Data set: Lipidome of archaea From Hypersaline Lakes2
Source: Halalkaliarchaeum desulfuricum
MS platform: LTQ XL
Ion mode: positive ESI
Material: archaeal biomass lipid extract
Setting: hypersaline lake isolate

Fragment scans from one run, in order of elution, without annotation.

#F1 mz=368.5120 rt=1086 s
95.0157(0.02), 109.1336(0.04), 123.0978(0.03), 147.1733(0.03), 151.0547(0.02), 157.1051(0.02),
163.1455(0.03), 179.1355(0.05), 189.1502(0.03), 193.2320(0.06), 205.2590(0.03), 207.1459(0.06),
209.2404(0.02), 217.2271(0.04), 221.2529(0.06), 227.2566(0.04), 239.2429(0.03), 251.1582(0.05),
333.4004(0.53), 349.6903(0.08), 350.3851(1.00)

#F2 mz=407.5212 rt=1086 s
360.4074(1.00), 361.4425(0.24), 391.2946(0.03)

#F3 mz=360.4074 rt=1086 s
147.0856(0.31), 189.5746(0.44), 291.5345(1.00), 303.3704(0.83)

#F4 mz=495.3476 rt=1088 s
111.0793(0.03), 117.0791(0.05), 133.1516(0.39), 177.1365(0.25), 213.1852(0.05), 221.2417(0.17),
227.2541(0.03), 239.2089(0.05), 257.2603(0.33), 265.2509(0.08), 283.2689(0.05), 301.2183(0.54),
302.2686(0.08), 309.2140(0.09), 327.2758(1.00), 328.3405(0.13), 345.2557(0.02), 363.3480(0.03),
407.3317(0.22), 408.4884(0.03), 451.4093(0.14), 452.4881(0.05)

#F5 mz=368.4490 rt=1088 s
163.1005(0.03), 165.1761(0.04), 177.2258(0.02), 205.2535(0.02), 207.2172(0.06), 217.2249(0.03),
223.2756(0.02), 235.1920(0.05), 239.3018(0.08), 241.2442(0.03), 245.2862(0.02), 251.2947(0.03),
253.2029(0.03), 350.4231(1.00), 351.3283(0.74), 352.4342(0.06)

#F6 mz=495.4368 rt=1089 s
133.1086(0.37), 134.0912(0.02), 161.1480(0.03), 169.1256(0.02), 177.2269(0.25), 213.0018(0.05),
221.1375(0.20), 239.2239(0.05), 257.2094(0.28), 258.1750(0.05), 265.2107(0.10), 283.3126(0.04),
301.2599(0.56), 302.3436(0.08), 309.2665(0.13), 327.2421(1.00), 328.2500(0.14), 363.4177(0.02),
389.4201(0.03), 407.3793(0.22), 408.4727(0.05), 451.3994(0.16), 452.4188(0.03)

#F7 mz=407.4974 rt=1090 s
360.3490(1.00), 361.3907(0.29), 391.4655(0.03)

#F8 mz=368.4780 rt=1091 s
125.0982(0.08), 143.1012(0.02), 151.1445(0.04), 153.1826(0.03), 177.2109(0.03), 181.1465(0.03),
185.2154(0.02), 189.1929(0.04), 195.0768(0.03), 209.1688(0.02), 227.2841(0.03), 233.2236(0.04),
235.1578(0.04), 259.3143(0.02), 277.2669(0.02), 315.3898(0.18), 350.4240(1.00), 351.3390(0.99),
352.4234(0.07)

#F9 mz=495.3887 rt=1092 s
134.0925(0.02), 177.1873(0.33), 178.1605(0.03), 213.1674(0.09), 221.1759(0.25), 227.2884(0.03),
239.2075(0.07), 257.1984(0.34), 258.2724(0.06), 265.2482(0.13), 283.2752(0.06), 301.2049(0.61),
302.2437(0.09), 309.1638(0.12), 327.2599(1.00), 328.1757(0.13), 345.1557(0.02), 389.3393(0.04),
407.4006(0.25), 408.4963(0.06), 451.4340(0.16), 452.4659(0.05), 477.3834(0.02)

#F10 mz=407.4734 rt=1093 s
360.3931(1.00), 361.3784(0.23), 362.3926(0.02), 391.4073(0.04)

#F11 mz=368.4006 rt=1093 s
85.0499(0.02), 129.0247(0.02), 139.1690(0.05), 149.1868(0.03), 153.1818(0.03), 157.1765(0.04),
163.1470(0.03), 175.1223(0.04), 179.2308(0.05), 181.1849(0.05), 185.1547(0.04), 189.2265(0.08),
193.0929(0.04), 195.1736(0.04), 203.2024(0.03), 207.1842(0.07), 217.2712(0.02), 219.2036(0.03),
221.2424(0.07), 231.1656(0.03), 233.2519(0.02), 235.2861(0.08), 237.2400(0.05), 253.2894(0.02),
263.2457(0.05), 333.4098(0.75), 350.3331(1.00), 351.4117(0.93)

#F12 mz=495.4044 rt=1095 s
133.1194(0.46), 161.2034(0.03), 169.1500(0.02), 177.2029(0.31), 212.9881(0.08), 221.1646(0.21),
227.1959(0.05), 239.1837(0.04), 257.2316(0.30), 265.1535(0.12), 266.1709(0.02), 283.2851(0.06),
301.3069(0.65), 309.3171(0.12), 310.2283(0.03), 327.2708(1.00), 328.3284(0.14), 345.3258(0.02),
363.3940(0.02), 389.3098(0.04), 407.3817(0.20), 408.3346(0.08), 451.4959(0.16), 477.2602(0.03)
